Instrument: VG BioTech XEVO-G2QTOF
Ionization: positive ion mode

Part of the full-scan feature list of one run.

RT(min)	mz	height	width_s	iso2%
4.25	225.153	1.2e2	10	-
4.26	509.184	2.3e2	6	-
4.26	233.120	2.0e2	6	-
4.26	667.232	1.3e2	8	-
4.26	652.242	5.0e2	5	-
4.26	151.110	2.2e2	6	-
4.26	128.947	1.6e2	5	-
4.26	207.134	1.5e2	4	-
4.27	610.153	2.8e2	7	-
4.27	322.147	1.8e2	7	-
4.27	634.217	1.5e2	5	-
4.30	530.223	2.8e2	3	-
4.30	163.112	1.3e2	8	-
4.32	355.105	2.9e2	7	-
4.32	651.236	2.1e2	5	-
4.32	595.201	2.1e2	3	-
4.32	302.628	1.6e2	5	-
4.32	111.983	1.4e2	8	-
4.33	529.210	4.5e2	6	-
4.33	655.175	2.2e2	4	-
4.33	637.159	1.7e2	6	-
4.33	225.146	1.7e2	7	-
4.33	668.246	1.4e2	4	-
4.34	666.223	4.0e2	6	-
4.34	509.173	2.2e2	13	-
4.34	135.116	1.8e2	6	-
4.34	648.197	1.2e2	7	-
4.35	650.231	4.3e2	8	-
4.35	416.263	4.1e2	6	-
4.35	533.198	2.0e2	5	-
4.35	371.148	1.7e2	2	-
4.35	199.988	1.4e2	18	-
4.36	501.193	2.9e2	4	-
4.36	154.989	2.5e2	4	-
4.36	652.254	2.2e2	5	-
4.36	519.204	1.3e2	8	-
4.36	171.150	1.2e2	9	-
4.37	143.038	1.9e2	10	-
4.37	113.962	1.3e2	6	-
4.38	405.130	4.7e2	9	-
4.38	705.226	4.3e2	5	-
4.38	288.055	3.2e2	4	-
4.38	186.957	2.3e2	3	-
4.38	153.125	1.7e2	7	-
4.38	303.046	1.7e2	6	-
4.38	89.505	1.3e2	15	-
4.39	564.197	3.2e2	6	-
4.39	149.131	2.8e2	6	-
4.39	181.122	2.1e2	38	-
4.39	182.983	1.7e2	15	-
4.39	130.008	2.2e2	10	-
4.39	143.041	1.4e2	11	-
4.40	563.182	2.3e2	14	-
4.40	112.018	2.2e2	20	-
4.40	128.952	1.7e2	9	-
4.40	179.108	1.4e2	9	-
4.43	416.270	4.6e2	4	-
4.43	163.043	3.5e2	7	-
4.43	410.155	2.0e2	6	-
4.43	182.960	1.3e2	5	-
4.43	225.593	1.3e2	7	-
4.43	235.129	1.2e2	11	-
4.44	141.090	3.1e2	17	-
4.44	620.265	2.3e2	10	-
4.44	592.282	1.2e2	4	-
4.45	930.429	2.7e2	6	-
4.45	620.957	2.0e2	2	-
4.45	147.117	1.5e2	18	-
4.45	178.085	1.4e2	3	-
4.45	372.209	1.2e2	9	-
4.46	745.332	4.6e2	4	-
4.46	652.233	2.3e2	14	-
4.46	595.165	2.2e2	2	-
4.46	527.180	1.7e2	11	-
4.46	592.307	1.5e2	4	-
4.46	211.132	1.4e2	5	-
4.46	139.114	1.4e2	5	-
4.47	621.117	1.6e2	3	-
4.47	620.235	1.2e2	10	-
4.48	679.241	3.8e2	7	-
4.48	565.210	3.7e2	5	-
4.48	285.116	3.4e2	3	-
4.48	583.210	3.0e2	5	-
4.48	607.254	2.0e2	5	-
4.48	121.100	1.6e2	16	-
4.49	677.242	3.6e2	9	-
4.49	465.224	2.3e2	5	-
4.49	294.129	2.0e2	4	-
4.51	607.282	3.1e2	7	-
4.51	651.197	1.7e2	7	-
4.51	233.115	1.2e2	9	-
4.51	113.964	1.2e2	7	-
4.53	149.132	3.6e2	6	-
4.53	1020.435	3.5e2	4	-
4.53	660.240	2.8e2	8	-
4.53	169.979	2.4e2	9	-
4.53	141.959	1.4e2	15	-
4.57	211.172	4.2e2	8	-
4.57	646.254	2.0e2	9	-
4.59	143.038	2.6e2	3	-
4.59	199.988	1.8e2	12	-
4.59	434.110	1.8e2	4	-
4.59	355.096	1.6e2	13	-
4.60	287.054	2.7e2	6	-
4.60	128.948	1.5e2	8	-
4.61	159.065	2.2e2	3	-
4.61	355.117	1.2e2	6	-
4.62	197.116	2.5e2	3	-
4.63	664.225	1.7e2	6	-
4.63	708.219	1.4e2	4	-
4.63	211.136	1.2e2	14	-
4.64	423.107	3.7e2	3	-
4.64	450.103	1.9e2	4	-
4.64	236.139	1.9e2	6	-
4.65	777.268	4.4e2	6	-
4.65	119.085	4.0e2	4	-
4.65	182.987	3.3e2	6	-
4.65	184.987	1.9e2	4	-
4.65	605.273	1.7e2	4	-
4.65	606.264	1.7e2	4	-
4.66	491.169	4.0e2	5	-
4.66	636.259	2.6e2	6	-
4.66	113.963	1.4e2	6	-
4.70	158.003	4.9e2	37	-
4.70	130.966	4.3e2	20	-
4.70	620.265	2.3e2	5	-
4.70	128.951	2.3e2	6	-
4.70	89.506	1.8e2	3	-
4.70	153.130	1.7e2	7	-
4.70	125.096	1.5e2	10	-
4.70	294.633	1.4e2	7	-
4.70	666.224	1.4e2	7	-
4.70	765.293	1.3e2	4	-
4.71	835.301	2.7e2	3	-
4.71	225.147	1.4e2	8	-
4.72	547.205	2.4e2	5	-
4.72	546.208	2.1e2	7	-
4.72	175.148	1.5e2	4	-
4.72	644.247	1.2e2	8	-
4.72	90.507	1.2e2	9	-
4.73	563.196	3.3e2	10	-
4.73	816.260	2.5e2	3	-
4.73	877.780	2.4e2	7	-
4.73	195.137	1.5e2	2	-
4.73	662.257	2.9e2	7	-
4.73	606.285	1.8e2	3	-
4.73	731.816	1.7e2	4	-
4.73	692.240	1.4e2	9	-
4.74	209.152	5.0e2	3	-
4.74	620.274	1.9e2	4	-
4.75	645.176	4.5e2	5	-
4.75	609.158	3.8e2	4	-
4.75	602.243	3.1e2	2	-
4.75	627.170	2.6e2	4	-
4.75	511.190	2.5e2	6	-
4.75	211.125	2.4e2	9	-
4.75	133.100	2.3e2	4	-
4.75	818.285	4.6e2	3	-
4.75	621.259	3.8e2	3	-
4.75	439.195	3.2e2	4	-
4.75	611.183	3.1e2	4	-
4.75	128.951	2.6e2	7	-
4.75	738.356	2.1e2	5	-
4.76	636.240	2.9e2	9	-
4.76	510.194	2.5e2	3	-
4.76	355.100	1.5e2	4	-
4.76	666.199	1.2e2	7	-
4.77	110.020	3.6e2	21	-
4.77	588.264	2.9e2	6	-
4.77	427.167	1.8e2	3	-
4.77	171.990	1.4e2	11	-
4.79	186.955	2.9e2	13	-
4.79	528.189	2.2e2	7	-
4.79	877.973	2.2e2	8	-
4.79	211.121	1.9e2	6	-
4.79	184.987	1.6e2	4	-
4.80	1175.398	1.4e2	8	-
4.81	664.242	4.6e2	4	-
4.81	761.259	3.4e2	4	-
4.81	607.144	2.7e2	8	-
4.84	169.977	3.2e2	15	-
4.84	663.261	2.5e2	7	-
4.84	837.306	2.0e2	5	-
4.84	630.272	1.5e2	12	-
4.84	1338.421	1.2e2	4	-
4.85	563.421	2.7e2	3	-
4.86	678.233	3.5e2	4	-
4.86	810.350	2.9e2	4	-
4.86	188.959	1.4e2	8	-
4.87	808.333	4.0e2	2	-
4.87	571.252	3.6e2	4	-
4.87	519.110	2.9e2	3	-
4.87	182.986	2.1e2	14	-
4.88	632.204	2.0e2	4	-
4.88	186.960	2.0e2	5	-
4.88	495.156	1.8e2	3	-
4.88	592.294	1.5e2	5	-
4.88	602.239	4.4e2	3	-
4.88	634.228	2.5e2	3	-
4.88	602.254	2.2e2	7	-
4.88	232.110	1.4e2	2	-
4.89	209.152	3.6e2	7	-
4.89	501.220	3.2e2	3	-
4.89	483.201	3.1e2	5	-
4.89	512.209	2.5e2	7	-
4.89	301.632	2.4e2	3	-
4.89	1274.396	2.1e2	2	-
4.89	154.991	2.1e2	3	-
4.89	505.194	1.7e2	3	-
4.89	593.163	1.7e2	9	-
4.89	184.983	1.5e2	4	-
4.90	90.506	1.5e2	3	-
4.91	778.278	4.5e2	5	-
4.91	610.180	2.5e2	3	-
4.91	529.208	1.8e2	4	-
4.92	549.122	4.3e2	4	-
4.92	611.177	4.3e2	3	-
4.92	495.164	3.8e2	6	-
4.92	610.172	2.2e2	3	-
4.92	143.039	2.0e2	7	-
4.93	163.039	4.1e2	5	-
4.94	457.198	4.2e2	7	-
4.94	209.157	3.3e2	5	-
4.94	112.017	3.2e2	2	-
4.94	619.242	2.5e2	4	-
4.94	531.219	2.3e2	4	-
4.94	582.209	2.1e2	5	-
4.94	545.188	1.9e2	3	-
4.94	534.257	1.2e2	5	-
4.94	223.132	1.2e2	4	-
4.95	550.127	1.9e2	3	-
4.95	186.959	2.0e2	5	-
4.98	581.186	2.1e2	6	-
4.98	171.993	1.7e2	5	-
4.98	199.134	1.6e2	12	-
4.99	211.171	3.6e2	8	-
4.99	455.277	1.5e2	6	-
5.00	613.187	2.7e2	5	-
5.00	548.213	2.2e2	2	-
5.00	533.192	1.3e2	4	-
5.01	565.195	3.7e2	5	-
5.01	765.122	2.7e2	15	-
5.01	195.140	2.3e2	6	-
5.01	613.204	1.6e2	4	-
5.01	577.167	1.6e2	6	-
5.01	355.103	1.3e2	5	-
5.01	353.089	1.2e2	8	-
5.03	761.125	4.2e2	5	-
5.03	763.124	3.3e2	7	-
5.03	667.190	2.3e2	4	-
5.03	809.095	1.6e2	8	-
5.03	453.255	1.4e2	9	-
5.03	190.956	1.3e2	46	-
5.05	1071.382	3.8e2	9	-
5.05	1053.379	3.8e2	5	-
5.05	501.195	2.8e2	7	-
5.05	465.194	1.6e2	4	-
5.05	139.112	1.4e2	13	-
5.05	169.120	1.2e2	16	-
5.07	183.137	2.4e2	10	-
5.07	614.186	1.9e2	11	-
5.07	197.151	1.3e2	11	-
5.12	1121.354	3.5e2	6	-
5.12	1035.359	2.7e2	7	-
5.12	659.372	1.8e2	18	-
5.12	1136.341	1.5e2	12	-
5.12	764.140	1.4e2	16	-
5.12	515.222	1.4e2	12	-
5.14	508.175	1.3e2	14	-
5.19	632.290	1.4e2	14	-
5.24	630.275	3.5e2	14	-
5.24	526.174	2.0e2	11	-
5.24	147.931	1.4e2	9	-
5.24	555.235	1.3e2	17	-
5.26	690.226	4.2e2	7	-
5.26	531.222	1.5e2	5	-
5.26	225.148	1.4e2	18	-
5.28	1119.368	4.2e2	10	-
5.28	749.131	3.2e2	4	-
5.28	747.145	3.0e2	6	-
5.28	745.137	2.1e2	8	-
5.28	181.122	1.8e2	19	-
5.28	634.302	1.3e2	9	-
5.28	201.165	1.2e2	10	-
5.30	747.115	1.6e2	9	-
5.32	644.202	3.1e2	9	-
5.32	553.223	3.1e2	10	-
5.32	449.104	2.2e2	19	-
5.32	467.205	2.2e2	10	-
5.36	621.188	4.7e2	6	-
5.36	557.216	2.6e2	5	-
5.36	535.191	2.3e2	5	-
5.36	435.251	2.2e2	5	-
5.36	267.195	1.2e2	18	-
5.38	169.977	2.8e2	5	-
5.38	158.003	2.6e2	9	-
5.38	497.218	2.5e2	6	-
5.38	110.021	1.6e2	13	-
5.38	251.164	1.3e2	26	-
5.39	111.021	4.9e2	6	-
5.39	665.143	1.6e2	5	-
5.41	163.042	2.0e2	15	-
5.41	153.131	1.9e2	12	-
5.41	597.213	1.7e2	7	-
5.41	225.151	1.4e2	10	-
5.41	467.253	1.3e2	10	-
5.41	611.272	1.3e2	6	-
5.43	155.106	1.8e2	31	-
5.43	195.142	1.7e2	15	-
5.43	223.165	1.2e2	23	-
5.45	499.227	3.0e2	9	-
5.45	169.085	2.1e2	20	-
5.45	526.186	1.8e2	12	-
5.45	1267.327	1.6e2	10	-
5.45	1253.320	1.4e2	10	-
5.50	530.193	3.2e2	12	-
5.50	608.137	3.1e2	15	-
5.50	1055.359	2.8e2	6	-
5.50	195.137	1.8e2	13	-
5.50	1290.295	1.8e2	12	-
5.50	642.200	1.6e2	14	-
5.50	153.125	1.6e2	15	-
5.50	188.955	1.4e2	12	-
5.50	555.130	1.3e2	11	-
5.53	567.220	2.9e2	11	-
5.56	628.154	2.9e2	11	-
5.56	209.154	2.7e2	15	-
5.56	761.106	1.8e2	7	-
5.56	763.114	1.5e2	12	-
5.56	163.038	1.4e2	10	-
5.56	231.052	1.2e2	9	-
5.58	763.130	3.7e2	12	50
5.61	672.220	3.2e2	4	-
5.61	1294.827	1.7e2	7	-
5.61	169.974	1.5e2	9	-
5.61	133.098	1.2e2	12	-
5.63	449.108	2.3e2	6	-
5.63	583.228	2.2e2	7	-
5.63	149.928	1.3e2	7	-
5.64	677.386	1.9e2	8	-
5.64	128.951	1.5e2	15	-
5.65	110.024	1.8e2	3	-
5.66	1289.829	4.7e2	5	-
5.66	1290.157	4.3e2	5	-
5.66	1290.483	1.7e2	4	-
5.66	188.199	1.6e2	4	-
5.66	967.392	1.6e2	2	-
5.66	542.270	1.6e2	2	-
5.66	223.986	1.5e2	3	-
5.67	130.007	2.0e2	14	-
5.67	197.121	1.5e2	3	-
5.67	643.391	1.5e2	2	-
5.68	158.002	3.8e2	10	-
5.68	1290.505	3.0e2	2	-
5.68	648.273	2.3e2	3	-
5.68	139.111	1.8e2	13	-
5.68	90.505	1.6e2	9	-
5.68	503.218	1.2e2	4	-
5.69	547.206	2.7e2	2	-
5.69	545.189	1.9e2	12	-
5.70	621.164	3.2e2	7	-
5.70	612.263	1.7e2	7	-
5.71	455.278	3.2e2	4	-
5.71	130.965	2.6e2	8	-
5.71	546.229	2.1e2	6	-
5.71	186.955	2.0e2	16	-
5.75	565.203	3.3e2	6	-
5.75	163.034	1.9e2	5	-
5.75	546.237	1.8e2	5	-
5.75	661.385	1.3e2	7	-
5.76	548.201	4.2e2	7	-
5.76	110.019	1.7e2	13	-
5.76	184.987	1.4e2	7	-
5.77	606.244	5.0e2	3	-
5.77	395.330	4.0e2	7	-
5.77	449.240	2.5e2	4	-
5.77	127.040	1.9e2	2	-
5.77	171.148	1.6e2	6	-
5.77	909.445	1.4e2	6	-
5.77	541.190	1.4e2	7	-
5.78	112.018	4.2e2	11	-
5.78	449.229	2.5e2	8	-
5.78	156.991	1.2e2	11	-
5.79	635.154	3.1e2	2	-
5.79	130.969	1.5e2	5	-
5.80	169.084	3.9e2	16	-
5.80	579.195	2.9e2	10	-
5.80	614.220	2.3e2	5	-
5.81	639.184	3.5e2	10	-
5.81	431.227	2.0e2	6	-
5.81	579.213	1.8e2	10	-
5.81	155.106	1.6e2	6	-
5.81	211.134	1.3e2	13	-
5.82	541.216	3.4e2	14	-
5.82	614.287	1.3e2	8	-
5.82	223.168	1.2e2	7	-
5.85	493.192	4.6e2	7	19
5.85	613.186	2.8e2	7	-
5.85	591.159	2.3e2	8	-
5.85	465.194	2.0e2	9	-
